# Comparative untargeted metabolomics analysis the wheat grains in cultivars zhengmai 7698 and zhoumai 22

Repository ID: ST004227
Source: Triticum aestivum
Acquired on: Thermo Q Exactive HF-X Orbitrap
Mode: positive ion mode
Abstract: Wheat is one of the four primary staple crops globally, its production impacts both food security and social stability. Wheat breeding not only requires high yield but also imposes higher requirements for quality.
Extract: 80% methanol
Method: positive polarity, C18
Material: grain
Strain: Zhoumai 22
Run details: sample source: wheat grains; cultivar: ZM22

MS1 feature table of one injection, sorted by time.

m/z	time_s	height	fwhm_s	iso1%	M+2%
467.2975	544	1.1e7	5	34	-
393.2725	544	7.6e6	5	-	-
895.7272	544	7.1e6	39	25	-
371.1625	544	4.1e6	9	-	-
703.3870	545	2.2e7	5	36	-
473.3445	545	9.2e6	8	28	-
385.2922	545	8.1e6	7	-	-
584.2267	545	7.5e6	5	-	-
481.2922	545	4.9e6	5	-	-
253.2139	545	4.6e6	5	-	-
215.1255	545	4.4e6	141	-	-
276.2438	545	4.0e6	5	-	-
506.3248	545	8.5e6	5	26	-
341.2662	545	7.0e6	5	-	-
671.3606	545	4.5e6	5	-	-
360.2505	545	4.5e6	4	-	-
404.2768	545	3.9e6	4	-	-
451.3184	545	3.8e6	13	-	-
516.2394	546	1.8e7	6	30	-
297.2399	546	7.0e6	5	-	-
335.2557	546	1.3e7	5	21	-
528.3060	546	1.2e7	5	32	-
611.3914	546	8.6e6	6	40	-
553.2511	547	2.4e7	6	28	-
403.3569	547	7.5e6	9	32	-
407.1449	547	7.0e6	6	-	-
566.3217	547	6.0e6	6	34	-
547.2339	547	4.6e6	6	34	-
133.0025	547	4.5e6	144	-	-
476.2746	547	2.5e7	5	25	-
794.6110	547	1.7e7	28	47	-
603.3349	547	1.3e7	6	28	-
313.2735	547	1.2e7	9	23	-
454.2926	547	1.1e7	5	27	-
498.2565	547	6.4e6	5	32	-
475.1326	547	4.2e6	5	-	-
621.2385	547	3.7e6	5	-	-
520.3602	548	8.0e6	3	-	-
498.3791	548	5.4e6	5	29	-
451.3543	549	1.6e7	7	31	-
